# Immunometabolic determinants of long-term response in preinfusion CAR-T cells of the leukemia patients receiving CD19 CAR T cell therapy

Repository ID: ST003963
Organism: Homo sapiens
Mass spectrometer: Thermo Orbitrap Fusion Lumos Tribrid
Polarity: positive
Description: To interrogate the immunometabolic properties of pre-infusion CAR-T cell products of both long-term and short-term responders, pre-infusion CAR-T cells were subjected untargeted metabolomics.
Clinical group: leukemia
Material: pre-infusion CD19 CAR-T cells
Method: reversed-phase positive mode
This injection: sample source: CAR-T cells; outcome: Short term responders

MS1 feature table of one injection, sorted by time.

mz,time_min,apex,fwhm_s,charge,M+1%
130.134,7.61,2.1e5,14,-,-
167.129,7.61,2.1e5,15,-,-
288.253,7.61,1.6e5,3,-,-
346.223,7.61,1.4e5,9,-,-
153.114,7.62,5.2e5,19,-,-
113.071,7.62,1.0e6,7,-,-
186.956,7.63,2.5e5,34,-,-
318.246,7.63,2.4e5,9,-,-
251.183,7.64,9.2e5,17,-,-
309.186,7.64,6.0e5,4,-,-
110.071,7.64,4.4e5,11,-,-
128.082,7.64,3.3e5,27,-,-
155.129,7.64,2.8e5,14,-,-
111.092,7.66,1.0e6,9,1,10
125.090,7.67,1.0e6,4,-,-
138.066,7.67,3.6e5,8,-,-
178.285,7.67,3.4e5,4,-,-
136.087,7.67,2.5e5,18,-,-
126.066,7.67,2.2e5,17,-,-
149.082,7.67,1.9e5,8,-,-
165.077,7.67,1.9e5,16,-,-
404.207,7.69,1.1e6,3,1,24
432.238,7.69,6.4e5,3,1,33
270.196,7.69,4.6e5,17,-,-
425.136,7.69,3.0e5,3,-,-
105.070,7.69,2.4e5,3,-,-
445.234,7.69,2.3e5,4,-,-
267.123,7.69,1.6e5,3,-,-
252.186,7.69,1.5e5,15,-,-
131.118,7.71,1.1e6,11,-,-
113.071,7.71,7.6e5,7,-,-
113.964,7.71,7.8e5,10,-,-
776.579,7.71,6.4e5,3,1,42
113.107,7.71,6.1e5,4,-,-
415.212,7.71,3.2e5,3,-,-
258.279,7.71,3.1e5,3,-,-
437.194,7.71,2.5e5,3,-,-
318.301,7.72,1.5e5,3,-,-
265.104,7.73,2.1e5,3,-,-
163.148,7.74,3.4e5,19,-,-
267.196,7.74,3.1e5,10,-,-
307.188,7.74,1.8e5,5,-,-
273.188,7.75,7.1e5,44,-,-
226.123,7.75,3.5e5,3,-,-
470.259,7.75,1.9e5,2,-,-
118.086,7.79,1.2e6,14,-,-
123.080,7.79,2.6e5,9,-,-
272.259,7.79,2.1e5,3,-,-
620.364,7.79,1.4e5,2,-,-
113.107,7.80,5.5e5,7,-,-
149.023,7.80,5.4e5,3,-,-
177.055,7.80,2.6e5,3,-,-
367.230,7.80,2.1e5,23,-,-
316.321,7.82,2.7e5,2,-,-
802.594,7.82,2.5e5,3,-,-
113.964,7.84,8.2e5,5,-,-
111.092,7.85,7.8e5,6,-,-
163.098,7.85,5.7e5,2,-,-
282.279,7.85,3.4e5,3,-,-
392.255,7.85,1.8e5,3,-,-
181.109,7.85,1.7e5,7,-,-
113.071,7.86,1.2e6,3,-,-
179.093,7.86,5.7e5,2,-,-
460.329,7.86,3.1e5,3,-,-
167.093,7.86,1.4e5,10,-,-
398.242,7.87,8.8e5,4,-,-
421.318,7.87,8.3e5,4,1,25
415.212,7.87,7.0e5,3,1,39
419.302,7.87,3.1e5,3,-,-
437.194,7.87,2.3e5,4,-,-
433.318,7.87,2.2e5,3,-,-
462.344,7.87,2.0e5,3,-,-
434.313,7.87,2.0e5,4,-,-
768.538,7.87,1.5e5,2,-,-
178.284,7.88,3.5e5,7,-,-
178.286,7.88,2.5e5,3,-,-
263.183,7.89,9.3e5,40,-,-
311.186,7.89,8.8e5,3,1,13
327.008,7.89,7.7e5,6,1,9
237.185,7.89,6.9e5,3,1,16
255.195,7.89,4.8e5,4,1,18
111.020,7.89,4.5e5,23,-,-
179.107,7.89,2.5e5,6,-,-
209.117,7.89,2.4e5,2,-,-
538.164,7.89,2.2e5,77,-,-
331.002,7.89,2.2e5,7,-,-
237.112,7.89,1.4e5,2,-,-
251.000,7.89,1.4e5,5,-,-
131.118,7.90,9.0e5,3,-,-
304.300,7.90,6.4e5,3,1,26
321.186,7.90,4.1e5,11,-,-
282.196,7.90,3.9e5,38,-,-
333.168,7.90,3.0e5,3,-,-
316.321,7.90,2.3e5,2,-,-
215.146,7.90,1.9e5,23,-,-
362.218,7.91,3.8e5,6,-,-
267.196,7.92,2.1e5,5,-,-
418.244,7.93,1.7e5,3,-,-
256.300,7.94,7.1e5,3,1,20
113.071,7.94,6.0e5,9,-,-
